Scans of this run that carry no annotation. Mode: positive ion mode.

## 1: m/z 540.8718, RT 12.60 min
	123.1211(19)
	129.9910(18)
	135.0044(25)
	158.9617(41)
	200.9525(100)
	201.9539(14)
	225.1204(11)
	226.9487(45)
	242.9551(18)
	243.9426(13)
	265.9588(11)
	268.9529(19)
	270.9703(12)
	277.1907(15)
	282.3000(12)
	311.2932(11)
	334.9243(10)
	405.2750(14)
	450.1970(11)
	517.3513(12)
	538.3969(12)
	539.2562(15)

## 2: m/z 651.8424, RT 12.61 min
	158.9638(25)
	159.9681(12)
	163.0754(12)
	200.9559(24)
	216.9241(12)
	226.9530(100)
	242.9273(17)
	243.9422(10)
	244.9842(14)
	310.9393(14)
	363.3582(13)
	366.3803(12)
	371.0999(11)
	378.9148(22)
	388.9564(11)
	396.8894(12)
	399.1565(10)
	404.9128(16)
	473.8161(10)
	517.3332(10)
	537.1831(11)
	624.8038(10)

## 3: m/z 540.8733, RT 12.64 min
	106.9542(11)
	129.9869(30)
	132.9635(16)
	132.9842(15)
	134.9999(31)
	157.9032(9)
	162.9063(12)
	197.9788(15)
	200.9548(100)
	216.9179(17)
	226.9535(52)
	228.9542(14)
	237.1263(15)
	242.9413(12)
	249.1250(13)
	265.9669(21)
	291.8815(16)
	333.0063(10)
	362.9321(17)
	401.8555(10)
	407.2031(13)
	517.2416(12)

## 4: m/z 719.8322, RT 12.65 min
	150.1312(14)
	158.9646(61)
	200.9666(17)
	216.9201(18)
	226.9534(100)
	227.9650(14)
	239.9664(15)
	243.9420(41)
	265.9625(17)
	285.0706(15)
	294.9400(40)
	311.9198(17)
	362.9283(37)
	378.9124(18)
	404.9110(28)
	424.8556(15)
	433.3105(22)
	444.8701(15)
	448.0659(18)
	488.8780(15)
	498.9100(19)
	522.6144(15)

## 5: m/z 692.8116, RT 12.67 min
	90.9737(14)
	158.9625(27)
	200.9521(25)
	216.9243(46)
	218.9252(12)
	226.9539(100)
	255.1245(12)
	284.9852(16)
	352.9065(13)
	353.9219(14)
	354.9014(12)
	355.9466(13)
	362.9271(18)
	385.2668(34)
	421.8971(18)
	422.8811(12)
	526.8835(13)
	592.8212(13)
	617.5534(14)
	617.8205(12)
	627.3894(13)
	690.1638(18)

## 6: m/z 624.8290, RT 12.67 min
	150.1281(14)
	158.9645(23)
	200.9521(48)
	214.9633(14)
	216.9235(32)
	218.9205(21)
	226.9524(100)
	227.9558(11)
	229.9660(14)
	230.9267(13)
	242.9277(11)
	274.1809(11)
	289.0513(11)
	310.9253(13)
	336.9251(33)
	352.8986(12)
	362.9249(18)
	366.9069(11)
	377.2716(12)
	394.8905(11)
	469.2297(13)
	521.7979(13)

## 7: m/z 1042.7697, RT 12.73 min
	158.9645(16)
	226.9555(100)
	265.9554(20)
	292.1312(14)
	294.9357(12)
	362.9317(53)
	367.2189(14)
	368.9944(13)
	401.9526(13)
	430.9112(41)
	431.9293(18)
	432.0492(12)
	498.8961(19)
	499.9076(16)
	540.8981(13)
	566.8911(46)
	568.8996(16)
	634.8715(66)
	635.8768(19)
	702.8658(30)
	742.9086(12)
	770.8446(44)

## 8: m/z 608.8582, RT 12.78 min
	90.9756(11)
	106.9516(12)
	123.0396(11)
	135.0033(21)
	137.0580(10)
	158.9604(12)
	174.9388(15)
	200.9533(100)
	226.9468(17)
	228.9620(12)
	243.9365(10)
	267.9652(11)
	268.9402(11)
	336.9266(47)
	362.9340(10)
	374.9634(10)
	430.9171(12)
	466.8766(10)
	568.3236(10)
	605.4274(10)
	606.9120(12)
	608.8600(11)

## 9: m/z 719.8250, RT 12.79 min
	158.9663(30)
	175.0310(14)
	200.9576(27)
	226.9505(100)
	243.9403(43)
	265.9590(14)
	275.1241(15)
	294.9429(45)
	301.2081(15)
	310.9133(18)
	312.9849(14)
	362.9230(24)
	364.9272(20)
	365.2238(15)
	379.9380(21)
	430.9066(22)
	449.9317(15)
	464.8620(14)
	491.8987(16)
	515.9000(17)
	531.4567(15)
	717.3818(15)

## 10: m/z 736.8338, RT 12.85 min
	158.9656(33)
	226.9524(100)
	266.9813(17)
	326.0276(17)
	354.8983(16)
	367.0579(17)
	411.2010(16)
	418.0087(17)
	425.2457(19)
	430.9161(72)
	443.9179(22)
	461.8787(18)
	462.8629(17)
	465.2262(27)
	469.9329(14)
	476.9044(15)
	498.9071(32)
	540.8878(16)
	566.8790(32)
	594.8701(20)
	634.8738(27)
	702.8614(29)

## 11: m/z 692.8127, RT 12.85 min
	158.9651(35)
	200.9518(36)
	216.9209(19)
	217.0860(12)
	226.9525(100)
	227.9562(23)
	263.1257(12)
	265.9580(13)
	285.9255(11)
	286.9191(13)
	294.9508(11)
	315.2057(12)
	336.9262(20)
	341.1732(11)
	354.8996(18)
	362.9285(21)
	379.9264(12)
	408.8919(12)
	420.8757(18)
	430.9253(16)
	473.8886(12)
	611.9110(12)

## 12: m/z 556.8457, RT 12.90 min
	135.0062(20)
	137.1345(15)
	148.9376(15)
	191.1460(26)
	216.9266(22)
	217.9344(21)
	218.9204(20)
	219.1024(18)
	226.9522(100)
	227.9572(21)
	250.1607(23)
	270.9864(23)
	280.9538(24)
	283.1028(18)
	284.9138(15)
	288.0937(18)
	294.9461(16)
	375.2515(16)
	487.3485(19)
	554.3376(19)
	554.8906(16)
	556.8472(17)

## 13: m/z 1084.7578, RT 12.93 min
	158.9818(17)
	226.9565(100)
	226.9875(20)
	265.9910(16)
	270.9801(31)
	335.1574(18)
	362.9220(15)
	401.9326(13)
	430.9181(15)
	465.2217(13)
	498.8831(14)
	540.8831(18)
	545.1645(14)
	608.8723(17)
	674.8770(14)
	674.9183(14)
	678.8741(13)
	744.8951(17)
	770.8483(13)
	812.8242(15)
	1055.0868(13)
	1058.8201(14)

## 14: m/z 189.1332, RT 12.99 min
	95.0769(5)
	131.9590(13)
	134.0956(59)
	135.1019(23)
	147.0972(16)
	148.1102(18)
	149.1213(100)
	157.0400(14)
	159.0924(12)
	161.1113(12)
	173.1056(15)
	174.1151(17)

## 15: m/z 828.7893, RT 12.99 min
	129.9934(17)
	135.0032(21)
	158.9615(65)
	200.9496(31)
	216.9304(18)
	226.9534(100)
	265.9650(17)
	284.9099(24)
	294.9356(19)
	354.9219(17)
	355.9823(20)
	362.9276(48)
	404.9146(30)
	420.8841(52)
	422.8820(30)
	430.9147(33)
	463.8949(19)
	488.8743(24)
	488.9260(17)
	507.8651(20)
	540.8824(25)
	696.7950(22)

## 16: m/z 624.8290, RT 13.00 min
	151.0749(11)
	158.9643(25)
	159.7979(9)
	161.1769(9)
	200.9498(15)
	216.9217(46)
	218.9257(10)
	226.9519(100)
	227.9502(20)
	294.9417(16)
	335.1892(11)
	336.9358(10)
	352.8889(11)
	353.9426(11)
	393.2214(9)
	403.2411(12)
	420.8818(10)
	434.8831(14)
	447.8846(11)
	502.8875(20)
	590.2819(10)
	621.3741(10)

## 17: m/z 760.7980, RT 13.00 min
	153.0455(17)
	158.9657(25)
	159.9715(16)
	179.1083(23)
	226.9511(100)
	227.9533(27)
	277.1732(17)
	352.8970(53)
	354.9092(16)
	362.9364(19)
	404.9153(27)
	419.0873(16)
	420.8838(50)
	421.9113(17)
	481.5524(16)
	488.8687(30)
	489.8822(17)
	498.8990(41)
	556.8611(37)
	557.8644(16)
	610.9263(17)
	694.8107(17)

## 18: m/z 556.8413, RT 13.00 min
	132.9874(14)
	150.9282(15)
	158.9637(30)
	200.9557(16)
	202.9557(21)
	215.9466(14)
	216.9222(28)
	218.9236(22)
	224.9824(17)
	226.9512(100)
	242.9575(29)
	249.1682(20)
	270.9793(19)
	276.9281(15)
	294.9432(20)
	298.9177(18)
	314.9264(17)
	406.8979(18)
	461.8355(15)
	524.6312(16)
	554.3739(17)
	554.8895(16)

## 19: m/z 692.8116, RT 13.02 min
	122.0304(15)
	158.9641(18)
	216.9239(69)
	226.9526(100)
	276.9470(14)
	287.2061(16)
	294.9377(15)
	309.3403(14)
	336.1891(15)
	336.9338(15)
	352.8989(39)
	362.9292(18)
	375.3364(15)
	404.9117(16)
	422.8898(16)
	431.9081(15)
	436.8939(14)
	439.1806(19)
	498.8916(14)
	505.9127(17)
	524.8831(17)
	542.9035(15)

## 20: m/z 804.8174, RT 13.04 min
	158.9653(23)
	226.9515(100)
	226.9810(15)
	250.1532(13)
	266.1356(12)
	294.9359(14)
	362.9255(42)
	378.8978(11)
	388.3421(13)
	430.9048(84)
	472.9114(11)
	498.8986(17)
	499.9120(14)
	517.0540(12)
	530.8509(11)
	566.8861(19)
	598.8455(14)
	599.8633(13)
	668.8430(12)
	702.8576(34)
	718.8287(12)
	770.8431(17)

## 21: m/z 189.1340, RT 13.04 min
	93.0673(19)
	93.0807(7)
	119.0669(15)
	132.0661(17)
	134.0967(100)
	135.1020(25)
	146.0968(15)
	148.1128(19)
	149.1203(80)
	150.1147(15)
	159.0938(13)
	160.1135(20)
	161.0931(12)
	172.1089(13)
	173.1127(17)
	174.1194(18)
	175.1166(12)
	175.1350(14)

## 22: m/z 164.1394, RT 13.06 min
	51.0761(5)
	89.0393(5)
	92.0465(5)
	95.0725(5)
	105.0468(6)
	106.0632(6)
	107.0698(7)
	107.0945(4)
	118.0675(4)
	120.0815(11)
	121.0866(5)
	122.1033(9)
	123.0957(4)
	128.0599(7)
	131.0567(6)
	134.0966(48)
	135.1036(100)
	136.1064(5)
	148.1124(17)
	149.1163(29)
	150.1196(5)
	164.1421(16)

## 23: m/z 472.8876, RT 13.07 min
	123.0383(18)
	129.9937(27)
	130.9884(22)
	135.0027(19)
	150.1240(15)
	158.9603(18)
	164.9344(12)
	200.9491(100)
	200.9860(21)
	201.9521(18)
	226.9449(19)
	249.9762(11)
	265.9627(13)
	270.9810(14)
	284.8948(13)
	330.1961(16)
	367.1965(18)
	369.2204(16)
	382.8581(18)
	412.1795(12)
	470.2447(15)
	471.2724(17)

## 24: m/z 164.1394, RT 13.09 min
	91.0508(6)
	94.0644(5)
	105.0717(5)
	106.0655(5)
	107.0619(6)
	119.0668(7)
	120.0806(18)
	121.0861(6)
	122.0957(7)
	123.0939(5)
	123.8812(5)
	132.0780(6)
	134.0961(55)
	134.1439(6)
	135.1038(100)
	136.1072(12)
	146.0980(7)
	148.1107(11)
	149.1194(23)
	150.1220(4)
	151.1307(5)
	162.1101(4)

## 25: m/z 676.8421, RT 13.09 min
	158.9597(20)
	200.9525(17)
	216.9238(8)
	226.9501(33)
	243.9441(7)
	268.9360(14)
	270.9789(21)
	301.2023(8)
	336.9246(100)
	337.9281(10)
	338.9258(10)
	362.9260(11)
	404.9138(69)
	406.9245(8)
	431.9044(8)
	434.8888(8)
	446.8729(8)
	472.9002(31)
	498.9733(8)
	582.8577(8)
	650.8583(9)
	652.8708(8)

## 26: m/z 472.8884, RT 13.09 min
	134.9981(14)
	158.9635(17)
	162.9423(11)
	163.9396(17)
	200.9543(100)
	226.9497(12)
	240.0588(12)
	242.9474(10)
	243.9379(11)
	255.1320(12)
	258.9928(17)
	285.1240(12)
	331.1198(17)
	332.7587(13)
	346.9933(13)
	348.1620(16)
	362.9198(15)
	367.1975(12)
	403.3557(11)
	406.2145(18)
	442.2321(19)
	471.3255(20)

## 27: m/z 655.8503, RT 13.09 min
	129.9930(19)
	140.9612(17)
	158.9649(42)
	200.9504(24)
	226.9516(100)
	227.9518(15)
	319.1172(13)
	336.9255(29)
	362.9264(30)
	367.9071(12)
	381.9446(15)
	404.9260(14)
	430.9150(39)
	448.9380(13)
	472.9066(52)
	476.8719(14)
	498.8977(16)
	540.8852(22)
	566.8994(23)
	606.5298(26)
	608.8676(18)
	610.8899(14)

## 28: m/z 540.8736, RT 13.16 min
	134.9990(5)
	158.9652(14)
	200.9530(100)
	201.9609(4)
	220.9388(3)
	225.0189(5)
	226.9502(17)
	238.9116(5)
	244.0949(4)
	246.9419(4)
	254.0889(5)
	265.9683(4)
	268.9626(5)
	328.9347(4)
	336.9292(4)
	337.1335(4)
	349.2122(4)
	378.9157(7)
	379.1867(4)
	394.8463(4)
	475.3175(4)
	498.7854(6)

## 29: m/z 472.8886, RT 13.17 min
	130.9941(15)
	146.9914(11)
	158.9660(24)
	159.9745(12)
	162.9458(14)
	174.9512(12)
	200.9519(100)
	201.9567(24)
	202.9592(11)
	226.9572(23)
	238.9116(12)
	242.9382(13)
	243.9441(12)
	292.9106(12)
	298.9118(13)
	325.0624(12)
	331.3356(12)
	337.1388(16)
	339.1259(12)
	375.2558(9)
	408.8768(11)
	471.3465(14)

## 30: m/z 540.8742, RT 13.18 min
	106.9493(6)
	123.0438(7)
	135.0059(8)
	158.9630(14)
	195.8940(5)
	200.9537(100)
	201.9597(4)
	205.0712(5)
	206.0413(4)
	226.9529(33)
	227.9509(5)
	246.9512(4)
	262.9326(5)
	266.9201(4)
	310.9332(8)
	322.8844(4)
	327.2079(5)
	336.9262(9)
	360.8842(4)
	364.9304(5)
	408.8932(5)
	538.8402(4)

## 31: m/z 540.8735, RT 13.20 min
	133.9813(7)
	158.9677(18)
	195.0984(9)
	198.9280(17)
	200.9531(100)
	201.9632(9)
	207.0940(10)
	220.9389(7)
	226.9516(46)
	262.8941(8)
	262.9302(9)
	265.1837(8)
	272.9151(10)
	288.9224(8)
	292.9040(8)
	336.8942(8)
	346.8845(8)
	349.1864(9)
	362.9305(8)
	410.1456(10)
	450.8352(9)
	451.2494(8)

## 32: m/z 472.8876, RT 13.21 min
	90.9752(16)
	107.9644(12)
	135.0037(24)
	158.9653(27)
	198.9617(12)
	200.9514(100)
	220.9300(12)
	224.9146(11)
	226.9553(18)
	246.9390(12)
	262.9264(13)
	271.9116(13)
	292.9007(11)
	310.9290(12)
	314.8782(12)
	326.8771(11)
	330.8940(11)
	334.9007(16)
	374.8976(14)
	418.8577(12)
	427.7911(18)
	470.7457(15)

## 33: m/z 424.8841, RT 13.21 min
	90.9745(26)
	155.0146(18)
	158.9618(14)
	162.9383(13)
	211.0565(12)
	220.9351(100)
	221.9162(13)
	221.9369(11)
	224.9325(11)
	237.1064(13)
	238.8841(13)
	253.1477(17)
	266.8943(14)
	269.9102(11)
	282.9191(11)
	286.9166(14)
	294.1314(16)
	306.8676(11)
	318.9062(13)
	332.8881(12)
	381.1232(15)
	407.2087(14)

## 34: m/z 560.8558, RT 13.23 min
	158.9651(30)
	183.1075(23)
	200.9499(20)
	220.9333(74)
	221.9342(20)
	226.9550(22)
	238.9516(20)
	240.8967(17)
	242.9241(18)
	288.0839(20)
	288.9231(100)
	289.9196(18)
	298.9221(20)
	306.9336(25)
	346.8435(21)
	347.2773(22)
	357.9010(17)
	390.8466(18)
	430.8421(23)
	471.3025(18)
	496.8405(20)
	559.3254(20)

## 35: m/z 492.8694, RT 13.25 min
	90.9755(13)
	153.0633(16)
	158.9635(31)
	174.9518(15)
	188.9186(17)
	209.0777(15)
	220.9363(100)
	220.9684(14)
	231.8285(12)
	251.0890(13)
	252.9198(13)
	278.9331(12)
	288.9208(61)
	298.8913(13)
	304.9044(15)
	312.8896(12)
	324.8294(14)
	326.8735(11)
	440.8677(13)
	444.1708(15)
	450.8731(12)
	474.8349(13)

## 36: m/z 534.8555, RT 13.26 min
	158.9602(16)
	220.9346(16)
	224.9175(16)
	226.9594(22)
	246.9389(16)
	262.9224(100)
	284.9479(14)
	288.9258(18)
	304.8940(16)
	309.8625(16)
	310.8757(14)
	328.8915(18)
	329.2453(20)
	329.8414(19)
	330.9024(27)
	332.0462(16)
	366.8798(22)
	385.8192(17)
	394.8347(14)
	396.8817(14)
	442.8632(16)
	532.3741(15)

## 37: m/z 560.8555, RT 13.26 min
	90.9774(27)
	109.1027(20)
	158.9663(22)
	172.0317(18)
	220.9350(35)
	221.9428(19)
	230.9355(15)
	288.9240(100)
	289.9234(26)
	320.9066(17)
	350.8954(15)
	354.8206(16)
	375.8692(15)
	375.9271(18)
	397.8299(17)
	403.8383(16)
	422.8331(18)
	452.8487(15)
	467.9002(18)
	506.8225(15)
	519.8079(15)
	536.8329(22)

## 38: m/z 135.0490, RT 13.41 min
	96.0812(9)
	106.0668(49)
	106.9906(20)
	107.0709(16)
	118.0492(12)
	120.0809(58)
	121.0906(100)
	122.0943(20)
	132.0829(18)

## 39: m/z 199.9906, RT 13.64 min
	86.9568(11)
	96.9591(12)
	99.9328(15)
	107.0709(14)
	114.9731(12)
	115.0094(11)
	116.9253(11)
	119.9357(11)
	120.9518(13)
	122.9483(31)
	138.9540(45)
	139.9504(17)
	140.9594(55)
	147.0108(15)
	156.9633(26)
	158.9713(100)
	166.9588(11)
	169.9577(12)
	174.9758(36)
	176.9802(36)
	178.9786(14)
	195.9861(14)

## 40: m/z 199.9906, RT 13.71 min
	96.9630(30)
	101.9503(16)
	114.0913(15)
	115.0969(12)
	115.9608(15)
	117.9389(19)
	120.9557(32)
	122.9491(44)
	130.9714(17)
	136.9344(14)
	138.9533(28)
	140.9600(100)
	142.9554(14)
	150.9558(12)
	156.9666(28)
	158.9722(51)
	169.0172(15)
	174.9738(26)
	175.9694(18)
	176.9825(48)
	182.9918(12)
	195.0011(18)

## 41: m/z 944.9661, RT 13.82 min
	45.9440(28)
	158.9668(68)
	321.2417(100)
	465.2134(45)
	702.3401(84)
	752.8083(72)
	808.0965(83)
	815.6951(86)
	857.5750(30)
	888.6996(23)

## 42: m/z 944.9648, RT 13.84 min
	648.7527(66)
	676.7347(86)
	682.1764(66)
	693.6964(41)
	720.7074(100)
	744.7163(39)
	765.6785(45)
	779.6686(41)
	786.7363(86)
	788.6409(48)
	800.8603(57)
	831.9460(45)
	843.7723(29)
	844.0556(38)

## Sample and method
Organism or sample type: Acropora yongei
Acquired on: maXis
Material: coral tissue extract
Extract: 70% methanol
Method: C18 UPLC, positive ESI, maXis Q-TOF
Data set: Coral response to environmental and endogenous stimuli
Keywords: coral, bleaching, growth, ontogeny
